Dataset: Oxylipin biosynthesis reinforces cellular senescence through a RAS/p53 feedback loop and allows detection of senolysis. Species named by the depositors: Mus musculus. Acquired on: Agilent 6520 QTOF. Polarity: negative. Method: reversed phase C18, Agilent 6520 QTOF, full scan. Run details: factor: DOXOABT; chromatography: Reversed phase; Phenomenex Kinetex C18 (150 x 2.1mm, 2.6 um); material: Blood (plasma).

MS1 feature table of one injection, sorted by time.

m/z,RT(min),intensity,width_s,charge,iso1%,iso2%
1023.778,31.08,2.0e3,12,-,-,-
1017.819,31.08,1.7e3,18,-,-,-
327.231,31.08,1.4e3,9,-,-,-
1093.855,31.08,1.3e3,7,-,-,-
894.732,31.08,1.2e3,26,-,-,-
804.595,31.10,3.2e3,11,-,-,-
763.672,31.10,2.8e3,15,-,-,-
535.488,31.10,2.5e3,13,-,-,-
619.551,31.10,2.2e3,22,-,-,-
279.227,31.10,2.1e3,28,-,-,-
1107.862,31.10,1.6e3,21,-,-,-
769.393,31.12,3.3e3,30,-,-,-
721.610,31.12,3.0e3,20,-,-,-
833.644,31.12,2.9e3,12,-,-,-
692.328,31.12,2.9e3,32,-,-,-
1021.796,31.12,2.8e3,12,-,-,-
1007.772,31.12,2.8e3,27,-,-,-
1019.810,31.12,2.6e3,88,-,-,-
903.743,31.12,2.6e3,24,-,-,-
378.916,31.12,2.4e3,9,-,-,-
993.786,31.12,2.4e3,34,-,-,-
762.659,31.12,2.2e3,12,-,-,-
1105.845,31.12,2.2e3,6,-,-,-
948.766,31.12,2.1e3,15,1,74,-
867.635,31.12,1.9e3,9,-,-,-
1075.832,31.12,1.8e3,9,-,-,-
992.797,31.12,1.8e3,18,-,-,-
813.585,31.12,1.7e3,12,-,-,-
511.403,31.12,1.6e3,17,-,-,-
1137.848,31.12,1.5e3,15,-,-,-
962.774,31.12,1.5e3,6,-,-,-
932.743,31.12,1.4e3,7,-,-,-
221.152,31.14,3.0e3,10,-,-,-
151.040,31.14,1.6e3,10,-,-,-
809.640,31.14,1.6e3,13,-,-,-
1065.814,31.14,1.4e3,6,-,-,-
1059.840,31.14,1.4e3,8,-,-,-
1122.004,31.14,1.4e3,6,-,-,-
995.773,31.14,1.3e3,9,-,-,-
423.396,31.15,2.8e3,9,-,-,-
495.423,31.15,2.2e3,9,-,-,-
660.616,31.15,2.1e3,100,-,-,-
833.702,31.15,1.8e3,17,-,-,-
603.525,31.15,1.5e3,21,-,-,-
1112.954,31.15,1.2e3,11,-,-,-
933.739,31.17,3.3e3,39,-,-,-
905.718,31.17,3.1e3,16,-,-,-
919.746,31.17,3.1e3,37,-,-,-
437.414,31.17,2.9e3,11,-,-,-
991.791,31.17,2.9e3,17,-,-,-
851.665,31.17,2.8e3,14,-,-,-
1005.799,31.17,2.8e3,41,1,51,-
977.791,31.17,2.4e3,8,-,-,-
979.767,31.17,2.4e3,11,-,-,-
964.746,31.17,2.3e3,11,-,-,-
1045.822,31.17,2.3e3,8,-,-,-
831.656,31.17,1.9e3,12,-,-,-
1121.817,31.17,1.9e3,7,-,-,-
939.718,31.17,1.9e3,6,-,-,-
1065.797,31.17,1.8e3,33,-,-,-
1029.796,31.17,1.8e3,10,-,-,-
1006.795,31.17,1.8e3,12,-,-,-
1059.823,31.17,1.7e3,34,-,-,-
1073.842,31.17,1.6e3,9,-,-,-
1015.803,31.17,1.5e3,14,-,-,-
396.389,31.19,2.4e3,147,-,-,-
1049.793,31.19,2.1e3,6,-,-,-
285.268,31.19,1.8e3,6,-,-,-
623.506,31.19,1.4e3,9,-,-,-
497.392,31.19,1.3e3,16,-,-,-
195.128,31.20,2.9e3,9,-,-,-
605.544,31.20,2.8e3,33,-,-,-
863.730,31.20,1.8e3,12,-,-,-
309.206,31.20,1.4e3,16,-,-,-
885.712,31.20,1.2e3,13,-,-,-
750.539,31.22,3.2e3,30,-,-,-
692.610,31.22,2.9e3,77,-,-,-
792.673,31.22,2.2e3,11,-,-,-
874.703,31.22,2.1e3,30,-,-,-
828.613,31.22,2.1e3,12,-,-,-
1077.834,31.22,2.0e3,16,-,-,-
725.547,31.22,2.0e3,24,-,-,-
1107.844,31.22,1.9e3,21,-,-,-
908.731,31.22,1.9e3,15,-,-,-
938.713,31.22,1.8e3,12,-,-,-
1103.864,31.22,1.7e3,17,-,-,-
1117.865,31.22,1.6e3,22,-,-,-
932.766,31.22,1.6e3,12,-,-,-
466.459,31.22,1.5e3,16,-,-,-
1085.826,31.22,1.3e3,9,-,-,-
507.464,31.24,2.6e3,5,-,-,-
733.633,31.24,2.6e3,18,-,-,-
719.616,31.24,2.4e3,18,-,-,-
311.248,31.24,2.0e3,7,-,-,-
917.753,31.24,2.0e3,35,-,-,-
184.178,31.24,2.0e3,23,-,-,-
650.594,31.24,1.8e3,9,-,-,-
529.455,31.24,1.7e3,21,-,-,-
987.792,31.24,1.7e3,7,-,-,-
1067.800,31.24,1.7e3,14,-,-,-
632.588,31.24,1.6e3,18,-,-,-
521.480,31.25,3.0e3,8,-,-,-
157.050,31.25,2.4e3,9,-,-,-
915.718,31.25,1.5e3,15,-,-,-
1045.830,31.25,1.5e3,11,-,-,-
857.723,31.25,1.4e3,24,-,-,-
589.515,31.25,1.4e3,11,-,-,-
1087.859,31.25,1.4e3,27,-,-,-
751.573,31.27,3.2e3,20,-,-,-
889.747,31.27,2.9e3,99,-,-,-
903.727,31.27,2.8e3,8,-,-,-
721.598,31.27,2.6e3,6,-,-,-
720.631,31.27,2.2e3,23,-,-,-
976.785,31.27,2.0e3,31,-,-,-
961.789,31.27,2.0e3,15,-,-,-
1049.814,31.27,1.9e3,12,-,-,-
1009.787,31.27,1.8e3,33,-,-,-
654.531,31.27,1.7e3,12,-,-,-
1131.848,31.27,1.5e3,10,-,-,-
1048.832,31.27,1.4e3,11,-,-,-
777.678,31.29,3.4e3,42,-,-,-
703.617,31.29,2.7e3,16,-,-,-
1065.268,31.29,2.4e3,58,-,-,-
1003.809,31.29,2.1e3,21,-,-,-
673.602,31.29,1.8e3,11,-,-,-
84.013,31.29,1.6e3,45,-,-,-
523.427,31.29,1.5e3,19,-,-,-
479.442,31.30,2.8e3,14,-,-,-
715.607,31.30,2.1e3,8,-,-,-
773.022,31.30,1.5e3,15,-,-,-
807.645,31.32,3.0e3,7,-,-,-
692.605,31.32,2.6e3,9,-,-,-
759.626,31.32,2.6e3,15,-,-,-
965.741,31.32,2.5e3,9,-,-,-
215.137,31.32,2.5e3,16,-,-,-
917.721,31.32,2.4e3,27,-,-,-
241.140,31.32,2.4e3,8,-,-,-
1017.806,31.32,2.2e3,23,-,-,-
404.284,31.32,2.0e3,30,-,-,-
871.655,31.32,1.9e3,23,-,-,-
820.677,31.32,1.9e3,9,-,-,-
890.737,31.32,1.8e3,5,-,-,-
931.753,31.32,1.8e3,9,-,-,-
1137.857,31.32,1.7e3,25,-,-,-
992.811,31.32,1.7e3,9,-,-,-
864.739,31.32,1.7e3,9,-,-,-
452.449,31.32,1.5e3,28,-,-,-
989.804,31.34,2.5e3,9,-,-,-
607.537,31.34,2.4e3,23,-,-,-
550.521,31.34,2.2e3,40,-,-,-
1075.855,31.34,1.8e3,38,-,-,-
382.370,31.34,1.8e3,16,-,-,-
1145.877,31.34,1.4e3,8,-,-,-
802.635,31.34,1.4e3,10,-,-,-
131.070,31.35,2.6e3,18,-,-,-
179.107,31.35,2.2e3,12,-,-,-
165.124,31.35,1.9e3,86,-,-,-
125.025,31.35,1.9e3,33,-,-,-
732.632,31.35,1.3e3,15,-,-,-
846.723,31.35,1.3e3,21,-,-,-
905.703,31.37,3.1e3,12,1,50,-
691.591,31.37,2.9e3,15,-,-,-
947.754,31.37,2.9e3,12,-,-,-
1003.791,31.37,2.5e3,12,-,-,-
765.639,31.37,2.5e3,6,-,-,-
1009.767,31.37,2.2e3,16,-,-,-
920.737,31.37,1.9e3,20,-,-,-
855.607,31.37,1.8e3,15,-,-,-
892.738,31.37,1.7e3,6,-,-,-
1022.789,31.37,1.7e3,24,-,-,-
904.733,31.37,1.7e3,16,-,-,-
934.767,31.37,1.7e3,6,-,-,-
734.626,31.37,1.5e3,13,-,-,-
1131.880,31.37,1.4e3,29,-,-,-
1060.830,31.37,1.3e3,15,-,-,-
955.727,31.37,1.2e3,4,-,-,-
847.704,31.39,2.9e3,21,-,-,-
509.432,31.39,1.8e3,22,-,-,-
311.253,31.39,1.8e3,9,-,-,-
750.673,31.39,1.4e3,9,-,-,-
1039.809,31.39,1.4e3,11,-,-,-
759.674,31.40,3.0e3,94,-,-,-
845.717,31.40,2.2e3,12,-,-,-
151.075,31.40,2.1e3,18,-,-,-
631.572,31.40,1.9e3,11,-,-,-
1055.920,31.40,1.8e3,12,-,-,-
821.671,31.42,3.3e3,103,-,-,-
789.640,31.42,2.7e3,21,-,-,-
1021.785,31.42,2.4e3,16,-,-,-
806.456,31.42,2.3e3,45,-,-,-
964.756,31.42,2.3e3,27,-,-,-
723.582,31.42,2.2e3,7,-,-,-
639.480,31.42,2.1e3,14,-,-,-
808.668,31.42,2.1e3,13,-,-,-
460.345,31.42,2.0e3,33,-,-,-
850.687,31.42,1.7e3,12,-,-,-
1039.771,31.42,1.6e3,27,-,-,-
736.590,31.42,1.5e3,6,-,-,-
593.523,31.44,2.8e3,9,-,-,-
821.678,31.44,2.3e3,21,-,-,-
762.674,31.44,1.9e3,10,-,-,-
949.759,31.44,1.8e3,10,-,-,-
848.706,31.44,1.7e3,6,-,-,-
704.618,31.44,1.7e3,18,-,-,-
923.732,31.44,1.6e3,21,-,-,-
828.647,31.44,1.6e3,12,-,-,-
1029.804,31.44,1.5e3,6,-,-,-
107.050,31.44,1.4e3,9,-,-,-
674.615,31.44,1.3e3,10,-,-,-
409.382,31.46,3.2e3,28,-,-,-
689.610,31.46,2.6e3,47,-,-,-
83.015,31.46,2.4e3,17,-,-,-
605.554,31.46,2.1e3,12,-,-,-
181.154,31.46,1.8e3,12,-,-,-
931.772,31.46,1.6e3,15,-,-,-
118.058,31.46,1.6e3,18,-,-,-
1117.873,31.46,1.5e3,11,-,-,-
760.679,31.46,1.4e3,23,-,-,-
907.738,31.47,3.3e3,9,-,-,-
889.731,31.47,3.3e3,44,-,-,-
919.734,31.47,3.2e3,21,-,-,-
921.739,31.47,3.0e3,26,-,-,-
835.668,31.47,2.8e3,21,-,-,-
975.800,31.47,2.5e3,29,1,56,-
936.578,31.47,2.4e3,15,-,-,-
634.594,31.47,2.3e3,27,-,-,-
979.758,31.47,2.3e3,16,-,-,-
876.724,31.47,2.2e3,11,-,-,-
481.413,31.47,2.1e3,6,-,-,-
1047.824,31.47,2.0e3,21,-,-,-
453.367,31.47,1.8e3,7,-,-,-
1089.850,31.47,1.8e3,23,-,-,-
1004.789,31.47,1.8e3,14,-,-,-
637.526,31.47,1.7e3,15,-,-,-
1051.808,31.47,1.7e3,6,-,-,-
978.785,31.47,1.6e3,9,-,-,-
985.723,31.47,1.4e3,13,-,-,-
139.108,31.49,2.9e3,30,-,-,-
874.720,31.49,1.7e3,17,-,-,-
309.206,31.49,1.5e3,15,-,-,-
1119.878,31.49,1.5e3,13,-,-,-
368.360,31.49,1.4e3,25,-,-,-
1103.882,31.49,1.4e3,8,-,-,-
834.695,31.49,1.3e3,19,-,-,-
133.054,31.51,2.3e3,42,-,-,-
645.578,31.51,2.2e3,6,-,-,-
733.646,31.51,2.2e3,16,-,-,-
575.521,31.51,1.9e3,12,-,-,-
179.138,31.51,1.6e3,13,-,-,-
149.060,31.51,1.4e3,12,-,-,-
432.345,31.51,1.2e3,11,-,-,-
755.555,31.52,3.2e3,21,-,-,-
737.580,31.52,2.9e3,13,-,-,-
933.745,31.52,2.7e3,29,-,-,-
963.768,31.52,2.7e3,9,-,-,-
935.739,31.52,2.6e3,7,-,-,-
903.745,31.52,2.6e3,6,-,-,-
780.382,31.52,2.5e3,15,-,-,-
565.510,31.52,2.2e3,21,-,-,-
488.385,31.52,2.1e3,18,-,-,-
820.685,31.52,2.1e3,18,-,-,-
1091.848,31.52,2.0e3,39,-,-,-
992.786,31.52,1.9e3,14,-,-,-
887.719,31.52,1.8e3,8,-,-,-
595.470,31.52,1.8e3,7,-,-,-
837.668,31.52,1.8e3,9,-,-,-
764.669,31.52,1.8e3,6,-,-,-
1135.847,31.52,1.7e3,11,-,-,-
325.237,31.54,2.8e3,39,-,-,-
789.674,31.54,2.5e3,42,-,-,-
165.090,31.54,2.5e3,23,-,-,-
493.440,31.54,2.2e3,7,-,-,-
619.550,31.54,1.8e3,12,-,-,-
1091.872,31.54,1.6e3,14,-,-,-
766.552,31.54,1.5e3,12,-,-,-
606.561,31.54,1.5e3,9,-,-,-
431.339,31.56,3.4e3,159,-,-,-
789.688,31.56,2.9e3,12,-,-,-
229.170,31.56,2.5e3,14,-,-,-
799.671,31.56,2.1e3,20,-,-,-
93.032,31.56,1.8e3,15,-,-,-
151.109,31.56,1.7e3,29,-,-,-
517.364,31.56,1.5e3,17,-,-,-
551.474,31.56,1.5e3,15,-,-,-
987.810,31.56,1.4e3,15,-,-,-
766.564,31.56,1.3e3,9,-,-,-
321.178,31.57,2.9e3,12,-,-,-
778.424,31.57,2.6e3,94,-,-,-
1007.797,31.57,2.6e3,55,-,-,-
678.602,31.57,2.3e3,35,-,-,-
848.708,31.57,2.3e3,12,-,-,-
801.622,31.57,2.0e3,24,-,-,-
1001.783,31.57,2.0e3,9,-,-,-
981.753,31.57,1.9e3,14,-,-,-
1063.825,31.57,1.9e3,29,-,-,-
1075.826,31.57,1.7e3,12,-,-,-
650.585,31.57,1.7e3,15,-,-,-
1008.786,31.57,1.7e3,12,-,-,-
990.788,31.57,1.6e3,12,-,-,-
1015.796,31.57,1.3e3,8,-,-,-
763.685,31.59,2.8e3,9,-,-,-
807.669,31.59,2.7e3,27,-,-,-
779.669,31.59,2.5e3,20,-,-,-
959.801,31.59,1.8e3,22,-,-,-
778.678,31.59,1.7e3,11,-,-,-
609.504,31.59,1.6e3,12,-,-,-
1103.863,31.59,1.6e3,19,-,-,-
453.375,31.59,1.5e3,10,-,-,-
221.152,31.61,3.0e3,11,-,-,-
875.747,31.61,2.7e3,15,-,-,-
619.566,31.61,2.5e3,12,-,-,-
659.592,31.61,2.1e3,17,-,-,-
961.786,31.61,1.8e3,8,-,-,-
921.755,31.61,1.8e3,15,-,-,-
669.599,31.61,1.4e3,10,-,-,-
580.529,31.61,1.3e3,11,-,-,-
751.585,31.62,3.0e3,14,-,-,-
720.371,31.62,2.7e3,111,-,-,-
653.501,31.62,2.7e3,13,-,-,-
961.770,31.62,2.5e3,15,-,-,-
1019.797,31.62,2.3e3,11,-,-,-
765.624,31.62,2.3e3,18,-,-,-
909.726,31.62,2.1e3,13,-,-,-
1009.786,31.62,2.1e3,8,-,-,-
951.744,31.62,1.9e3,23,-,-,-
1031.814,31.62,1.8e3,5,-,-,-
1135.863,31.62,1.8e3,20,-,-,-
1004.812,31.62,1.8e3,15,-,-,-
908.745,31.62,1.7e3,14,-,-,-
804.602,31.64,3.1e3,36,-,-,-
947.762,31.64,2.5e3,11,1,64,-
833.698,31.64,2.4e3,23,-,-,-
479.433,31.64,2.2e3,10,-,-,-
819.694,31.64,2.2e3,12,-,-,-
772.657,31.64,2.0e3,19,-,-,-
341.234,31.64,1.8e3,17,-,-,-
985.767,31.64,1.5e3,12,-,-,-
929.761,31.64,1.4e3,15,-,-,-
492.328,31.66,3.0e3,99,-,-,-
147.067,31.66,1.8e3,9,-,-,-
174.967,31.66,1.8e3,24,-,-,-
750.671,31.66,1.5e3,5,-,-,-
829.677,31.66,1.5e3,6,-,-,-
891.749,31.67,3.2e3,17,-,-,-
903.733,31.67,3.0e3,23,-,-,-
905.711,31.67,2.6e3,8,-,-,-
1007.779,31.67,2.6e3,10,-,-,-
1005.801,31.67,2.5e3,9,-,-,-
678.612,31.67,2.3e3,14,-,-,-
735.607,31.67,2.3e3,12,-,-,-
792.669,31.67,2.3e3,5,-,-,-
879.735,31.67,2.2e3,9,-,-,-
1105.866,31.67,2.1e3,24,-,-,-
826.636,31.67,2.0e3,9,-,-,-
1119.814,31.67,2.0e3,15,-,-,-
934.773,31.67,1.9e3,8,-,-,-
922.743,31.67,1.8e3,7,-,-,-
1117.857,31.67,1.7e3,20,-,-,-
1121.839,31.67,1.6e3,9,-,-,-
918.755,31.67,1.5e3,13,-,-,-
1041.804,31.67,1.5e3,13,-,-,-
1090.854,31.67,1.4e3,11,-,-,-
962.784,31.67,1.4e3,12,-,-,-
775.676,31.69,3.3e3,69,-,-,-
311.293,31.69,2.0e3,9,-,-,-
887.734,31.69,1.8e3,10,-,-,-
481.416,31.69,1.6e3,7,-,-,-
860.732,31.69,1.4e3,18,-,-,-
694.606,31.69,1.3e3,14,-,-,-
828.657,31.69,1.3e3,8,-,-,-
957.759,31.69,1.3e3,7,-,-,-
330.290,31.71,2.7e3,109,-,-,-
241.143,31.71,2.4e3,10,-,-,-
891.756,31.71,2.3e3,18,-,-,-
592.560,31.71,2.0e3,18,-,-,-
181.156,31.71,2.0e3,14,-,-,-
550.524,31.71,2.0e3,17,-,-,-
702.569,31.71,1.9e3,18,-,-,-
1019.818,31.71,1.8e3,16,1,64,-
547.481,31.71,1.6e3,6,-,-,-
533.388,31.72,3.3e3,23,-,-,-
827.593,31.72,2.4e3,33,-,-,-
750.393,31.72,2.3e3,36,-,-,-
1061.842,31.72,2.2e3,45,-,-,-
876.706,31.72,2.2e3,18,-,-,-
257.938,31.72,2.1e3,14,-,-,-
623.508,31.72,2.1e3,10,-,-,-
625.473,31.72,2.0e3,17,-,-,-
880.505,31.72,2.0e3,12,-,-,-
1015.781,31.72,1.9e3,12,-,-,-
595.483,31.72,1.8e3,17,-,-,-
1004.799,31.72,1.6e3,14,-,-,-
1029.799,31.72,1.4e3,9,-,-,-
1101.860,31.72,1.3e3,6,-,-,-
579.524,31.74,3.1e3,15,-,-,-
705.614,31.74,2.8e3,26,-,-,-
817.695,31.74,2.6e3,30,-,-,-
703.620,31.74,2.6e3,6,-,-,-
592.569,31.74,1.9e3,13,-,-,-
987.794,31.74,1.8e3,15,-,-,-
